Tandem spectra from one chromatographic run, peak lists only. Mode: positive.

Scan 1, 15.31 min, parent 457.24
strong (>30%): 113.0601
medium (5-30%): 105.0339 114.0635 125.0000 133.0861 149.0962 151.1118 169.0262 177.0911 179.1067 195.1016 197.1172 239.1277 241.1437
weak (<5%): 121.1014 175.0755 177.1125

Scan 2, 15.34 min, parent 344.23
strong (>30%): 98.9847 174.9922
medium (5-30%): 89.0603 133.0860 176.9891
weak (<5%): 251.0000

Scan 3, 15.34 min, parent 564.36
strong (>30%): 133.0860 197.1171 241.1432 534.2673 535.3128
medium (5-30%): 125.0001 134.0894 151.1117 167.0705 169.0262 169.1013 173.0597 175.0755 177.1123 179.1065 195.1017 197.0968 239.1274 285.1118 380.1675 425.8285 536.3160

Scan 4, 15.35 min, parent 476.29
strong (>30%): 113.0601 133.0860 197.1172
medium (5-30%): 105.0339 114.0634 134.0895 151.1118 175.0762 177.0908 177.1125 179.1067 195.1016 198.1205 225.0432 239.1278 241.1432 299.0613
weak (<5%): 149.0963 167.0557 169.1225 239.0933 240.1301

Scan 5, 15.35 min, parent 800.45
strong (>30%): 173.0598 177.1124 239.1271 255.1381 341.1747 413.1951
medium (5-30%): 167.0703 169.1011 175.0755 179.1068 197.1172 209.1323 211.1483 217.0860 219.1021 241.1432 285.1117 295.1685 323.1638 367.1833 369.1656 414.1992

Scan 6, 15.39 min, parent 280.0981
strong (>30%): 118.9428 136.9532 149.0233 160.9895 179.0001
medium (5-30%): 57.0707 90.9482 150.0267 180.0025

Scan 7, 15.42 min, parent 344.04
strong (>30%): 98.9846 174.9922
medium (5-30%): 89.0603 133.0860 176.9891
weak (<5%): 251.0000

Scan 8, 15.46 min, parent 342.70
strong (>30%): 98.9847 174.9922
medium (5-30%): 89.0603 133.0860 251.0000

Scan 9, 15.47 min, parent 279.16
strong (>30%): 149.0233 160.9895 179.0001
medium (5-30%): 118.9428 136.9532 180.0025
weak (<5%): 150.0267 177.0051

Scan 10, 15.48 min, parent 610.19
strong (>30%): 133.0860 173.0597 197.1167 227.2004 239.0946 285.0093 299.0612 355.0696 356.0701
medium (5-30%): 151.1118 167.0554 167.0702 177.1129 179.1064 239.1273 241.1427 285.1118 286.0100 300.0613 344.9761 357.0677 418.9950

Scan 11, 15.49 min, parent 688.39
strong (>30%): 113.0600 133.0860
medium (5-30%): 105.0339 114.0633 167.0704 169.1011 173.0597 177.1123 211.1481 255.1380 327.1590
weak (<5%): 237.1279 239.1280 328.1622

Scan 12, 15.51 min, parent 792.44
strong (>30%): 762.4277
medium (5-30%): 175.1190 485.2761 517.3020 534.3285 535.3119 565.3224 608.3288 714.4064 732.4174 760.4134

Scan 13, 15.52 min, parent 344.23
strong (>30%): 98.9847 174.9922
medium (5-30%): 89.0603 133.0860 176.9891
weak (<5%): 251.0000

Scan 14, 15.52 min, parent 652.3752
strong (>30%): 113.0600
medium (5-30%): 105.0339 114.0633 133.0860 173.0597 197.1172 239.1273 241.1432 285.1120
weak (<5%): 151.0754 177.1126 179.1066

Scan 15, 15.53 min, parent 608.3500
strong (>30%): 133.0860 197.1169 239.0947 241.1430 285.0094 299.0614 355.0696
medium (5-30%): 149.0596 151.0755 151.1116 165.0729 167.0553 167.0702 173.0596 175.0756 177.1120 179.1066 195.0802 239.1270 241.0858 285.1117 418.9946

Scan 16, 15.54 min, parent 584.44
strong (>30%): 133.0860 227.2005
medium (5-30%): 167.0704 173.0597 177.1124 197.1174 228.2038 239.1276 241.0860 285.1111 287.1277
weak (<5%): 165.0730 175.0756 241.1432

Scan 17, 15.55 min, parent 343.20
strong (>30%): 98.9846 174.9921
medium (5-30%): 89.0603 133.0860 250.9999

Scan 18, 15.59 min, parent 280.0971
strong (>30%): 118.9429 136.9532 149.0233 160.9895 179.0001
medium (5-30%): 57.0707 90.9482 150.0266 180.0026 226.8934

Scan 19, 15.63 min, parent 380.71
strong (>30%): 181.0858
medium (5-30%): 125.0962 135.0805 153.0910 175.1190 182.0892 198.1124
weak (<5%): 107.0858 163.0753

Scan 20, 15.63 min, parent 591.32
strong (>30%): 133.0860 173.0597 285.0095 285.1118 299.0616 355.0697
medium (5-30%): 143.0598 149.0598 151.0754 165.0729 167.0703 169.1010 175.0755 177.1122 179.1066 195.0804 197.1171 239.0949 239.1272 241.0859 241.1432 257.1170

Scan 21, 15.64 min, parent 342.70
strong (>30%): 89.0603 98.9847 174.9922
medium (5-30%): 133.0860 251.0000
weak (<5%): 177.1122

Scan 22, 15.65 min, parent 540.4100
strong (>30%): 113.0601 227.2004
medium (5-30%): 133.0860 167.0702 173.0597 177.1126 228.2039 241.0860 285.1115 299.0611 300.0622 301.0591
weak (<5%): 167.0554 197.1170

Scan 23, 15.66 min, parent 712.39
strong (>30%): 167.0704 173.0598 177.1123 239.1270 241.1428 255.1379 341.1748 413.1954
medium (5-30%): 149.0598 151.1118 153.0910 157.0862 169.1008 175.0756 179.1065 197.1171 211.1482 295.1677 323.1617 367.2082 369.1663 414.1985

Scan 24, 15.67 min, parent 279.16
strong (>30%): 149.0233 160.9895 179.0001
medium (5-30%): 118.9428 136.9532 180.0025
weak (<5%): 150.0267 177.0049

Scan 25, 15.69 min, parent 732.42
strong (>30%): 113.0600 133.0860 173.0597
medium (5-30%): 105.0339 114.0632 167.0705 169.1012 174.0631 177.1122 179.1066 195.1015 197.1171 211.1483 215.1068 239.1273 241.1431 255.1379 273.1484 301.1432 345.1707 367.2112 702.4059

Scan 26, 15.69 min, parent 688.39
strong (>30%): 105.0339 113.0601 133.0861 173.0598
medium (5-30%): 114.0633 167.0704 169.1009 174.0633 177.1125 211.1482 215.1069 239.1261 255.1380 301.1436 345.1707
weak (<5%): 175.0758 179.1068 273.1490

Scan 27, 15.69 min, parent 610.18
strong (>30%): 133.0860 173.0599 227.2002 239.0941 285.0095 299.0616 355.0697
medium (5-30%): 149.0452 151.0755 165.0731 167.0556 177.1126 195.0802 197.1173 241.0856 241.1430 285.1118 286.0090 300.0624 344.9761 356.0700 418.9949

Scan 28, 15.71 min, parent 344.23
strong (>30%): 98.9846 174.9922
medium (5-30%): 89.0603 133.0860 176.9890 250.9999

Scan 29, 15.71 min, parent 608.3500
strong (>30%): 133.0860 239.0938 285.0095 285.1116 299.0614 355.0697
medium (5-30%): 151.0754 165.0730 169.1010 173.0601 175.0752 177.1121 179.1066 195.0800 197.0957 197.1168 225.0431 239.1273 241.0854 241.1433 243.1008 257.1158

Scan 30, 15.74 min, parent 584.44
strong (>30%): 227.2004
medium (5-30%): 133.0860 151.0755 165.0727 173.0598 177.1125 195.0807 197.0963 228.2038 241.0857 257.1172 285.1118
weak (<5%): 143.0597 149.0598 167.0704 197.1173

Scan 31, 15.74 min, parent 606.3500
strong (>30%): 133.0860 173.0598 175.0756 239.1272 285.1118
medium (5-30%): 149.0598 151.0755 151.1116 165.0728 167.0704 169.1014 177.0910 177.1124 179.1068 195.0809 195.1017 197.1173 219.1011 241.0860 241.1431 257.1169 413.1943

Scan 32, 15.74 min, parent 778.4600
strong (>30%): 197.1172 239.1277 241.1433 517.3022 608.3294 762.4284
medium (5-30%): 167.0705 173.0598 175.1198 177.1124 179.1067 195.1018 240.1316 242.1470 367.2118 485.2768 534.3293 535.3130 565.3240 714.4111 732.4279 750.4285

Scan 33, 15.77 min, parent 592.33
strong (>30%): 133.0860 173.0595 239.0947 285.0094 299.0615 355.0695
medium (5-30%): 151.0754 165.0727 167.0554 167.0703 175.0754 177.1122 179.1066 195.0801 241.0857 268.9785 285.1117 286.0096 344.9758 356.0703 379.1751 418.9946

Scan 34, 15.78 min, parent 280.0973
strong (>30%): 118.9428 136.9532 149.0233 160.9894 179.0000
medium (5-30%): 57.0707 90.9482 150.0266 180.0026

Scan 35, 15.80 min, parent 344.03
strong (>30%): 98.9846 174.9922
medium (5-30%): 89.0603 133.0861 176.9890 251.0000

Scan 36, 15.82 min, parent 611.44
strong (>30%): 133.0861 173.0598 227.2005 239.0948 285.0095 299.0616 355.0697 356.0702
medium (5-30%): 165.0728 167.0556 167.0703 177.1127 197.1172 241.0880 241.1435 285.1121 286.0096 287.0074 300.0623 344.9760 357.0683 418.9948

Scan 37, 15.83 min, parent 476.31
strong (>30%): 113.0601 133.0860
medium (5-30%): 105.0339 114.0631 134.0893 173.0590 175.0754 177.1122 197.1171 225.0427 239.0952 285.1117 299.0615
weak (<5%): 103.0758 131.0705 167.0555 167.0703 179.1064 241.1426

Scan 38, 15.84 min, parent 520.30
strong (>30%): 113.0600 133.0860 299.0614
medium (5-30%): 114.0633 149.0448 149.0594 151.0753 167.0553 167.0700 173.0595 175.0754 177.1124 197.1169 241.0858 257.1168 281.0503 285.1117 300.0619 301.0591 344.9760 345.9761 359.0279

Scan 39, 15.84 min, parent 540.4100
strong (>30%): 113.0600 133.0860 227.2003
medium (5-30%): 149.0596 151.0751 165.0730 167.0703 173.0595 177.1125 195.0803 228.2038 241.0857 257.1167 285.1115 299.0611 300.0616 301.0589
weak (<5%): 114.0633 167.0553 197.1170

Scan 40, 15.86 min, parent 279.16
strong (>30%): 149.0233 160.9895 179.0001
medium (5-30%): 118.9428 136.9532 180.0025
weak (<5%): 150.0267 177.0051

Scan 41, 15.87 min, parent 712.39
strong (>30%): 113.0600 133.0860
medium (5-30%): 105.0339 114.0633 167.0704 173.0597 175.0755 177.1123 239.1269 341.1744 413.1951
weak (<5%): 169.1009 179.1065 211.1483 241.1428 255.1381 295.1686 323.1631

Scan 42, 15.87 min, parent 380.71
strong (>30%): 181.0858
medium (5-30%): 125.0963 135.0804 153.0910 175.1190 182.0892 198.1123
weak (<5%): 107.0858 163.0752

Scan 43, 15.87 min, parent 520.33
strong (>30%): 113.0601 133.0860 299.0616
medium (5-30%): 114.0634 149.0448 151.0753 165.0731 167.0552 177.1125 197.1166 241.0856 257.1167 285.1118 300.0620 301.0593 344.9760 345.9758 346.9753 359.0273
weak (<5%): 173.0595 175.0755 225.0426

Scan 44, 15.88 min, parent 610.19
strong (>30%): 133.0860 173.0598 227.2005 239.0948 285.0094 299.0613 355.0697
medium (5-30%): 167.0555 167.0703 169.1013 175.0755 177.1127 179.1065 197.0962 197.1172 239.1274 241.0859 241.1434 243.1013 285.1117 356.0704 418.9950

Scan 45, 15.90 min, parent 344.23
strong (>30%): 98.9846 174.9921
medium (5-30%): 89.0603 133.0860 176.9890 251.0000

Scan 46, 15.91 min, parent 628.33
strong (>30%): 173.0598 227.2005
medium (5-30%): 133.0860 174.0632 177.1123 217.0859 228.2038 239.1271 241.1427
weak (<5%): 167.0705 175.0761 197.1173

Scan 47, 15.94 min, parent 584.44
strong (>30%): 227.2005
medium (5-30%): 133.0860 167.0704 173.0597 175.0756 177.1121 228.2038 241.0861 285.1117
weak (<5%): 165.0728 197.1170 217.0861 239.1271 241.1431

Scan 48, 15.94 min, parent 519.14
strong (>30%): 113.0601 133.0860 167.0557 299.0615
medium (5-30%): 149.0449 151.0753 165.0729 173.0596 175.0755 177.1124 225.0429 239.0940 241.0859 281.0508 285.1119 300.0620 301.0592 344.9762 345.9758 359.0281
weak (<5%): 114.0634 346.9741

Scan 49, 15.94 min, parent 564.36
strong (>30%): 133.0860 535.3129
medium (5-30%): 124.9999 149.0597 151.0754 165.0729 167.0706 169.0258 169.1010 173.0599 175.0755 177.1123 179.1069 195.0804 197.0960 197.1171 239.1273 241.0862 243.1014 285.1119 287.1276 536.3164

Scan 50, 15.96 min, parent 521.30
strong (>30%): 113.0601 133.0860 299.0614
medium (5-30%): 114.0633 149.0448 151.0754 165.0729 167.0553 173.0596 177.1123 197.1169 227.2004 241.0858 243.1014 257.1171 285.1116 300.0621 301.0591 344.9758
weak (<5%): 195.0800 197.0959 287.1273

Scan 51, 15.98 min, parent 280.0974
strong (>30%): 118.9429 136.9533 149.0234 160.9895 179.0001
medium (5-30%): 57.0707 90.9483 150.0267 180.0027

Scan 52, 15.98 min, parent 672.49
strong (>30%): 173.0598 227.2004
medium (5-30%): 151.1118 167.0703 174.0632 175.0762 177.1122 179.1063 189.0904 197.1171 217.0859 228.2041 239.1273 241.1429
weak (<5%): 367.2105

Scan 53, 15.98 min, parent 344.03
strong (>30%): 98.9846 174.9921
medium (5-30%): 89.0603 133.0860 176.9890 250.9998

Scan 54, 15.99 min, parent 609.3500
strong (>30%): 133.0860 173.0598 227.2005 239.0947 285.0092 299.0609 355.0695
medium (5-30%): 167.0554 167.0701 177.1123 179.1063 197.0961 197.1175 217.0862 239.1272 241.1427 243.1010 286.0088 344.9757 356.0699 393.1906 418.9935

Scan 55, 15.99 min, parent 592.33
strong (>30%): 133.0860 285.0092 299.0615 355.0692
medium (5-30%): 153.0913 166.0803 167.0553 167.0703 173.0595 175.0755 177.1128 215.1059 239.0941 241.1432 243.1008 268.9782 286.0096 300.0619 344.9756 356.0714 418.9950 419.9941

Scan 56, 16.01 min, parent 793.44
strong (>30%): 608.3286 762.4277 763.4308
medium (5-30%): 175.1191 485.2758 517.3019 518.3050 534.3287 535.3145 565.3225 609.3311 714.4069 732.4176 733.4202
weak (<5%): 181.0857 536.3147 760.4119

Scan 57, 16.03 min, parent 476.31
strong (>30%): 113.0601 133.0861
medium (5-30%): 105.0339 114.0634 134.0894 177.1123 241.0860 249.1850 277.1798 285.1120 299.0616
weak (<5%): 121.1015 151.0755 167.0556 173.0596 175.0754 197.1173 225.0428 239.0951

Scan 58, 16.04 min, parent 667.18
strong (>30%): 341.1746 359.0280 360.0285 413.1953
medium (5-30%): 149.0451 167.0555 167.0703 173.0597 177.1123 197.1173 225.0428 239.0952 239.1274 241.1427 285.0093 299.0616 323.1621 342.9956 355.0698 361.0261 369.1682 414.1991

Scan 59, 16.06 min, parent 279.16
strong (>30%): 149.0234 160.9896 179.0002
medium (5-30%): 118.9429 136.9533 180.0027
weak (<5%): 150.0267 177.0051

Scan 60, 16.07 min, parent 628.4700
strong (>30%): 173.0597 227.2004
medium (5-30%): 133.0860 167.0704 174.0631 175.0758 177.1122 179.1065 197.1173 217.0859 228.2038 239.1271 241.1428
weak (<5%): 189.0908

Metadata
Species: Theonella swinhoei
Mass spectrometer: Q Exactive
Study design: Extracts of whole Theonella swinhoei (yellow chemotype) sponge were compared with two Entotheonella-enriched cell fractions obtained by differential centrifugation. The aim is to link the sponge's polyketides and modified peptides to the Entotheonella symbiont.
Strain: yellow chemotype
Material: whole sponge
Study: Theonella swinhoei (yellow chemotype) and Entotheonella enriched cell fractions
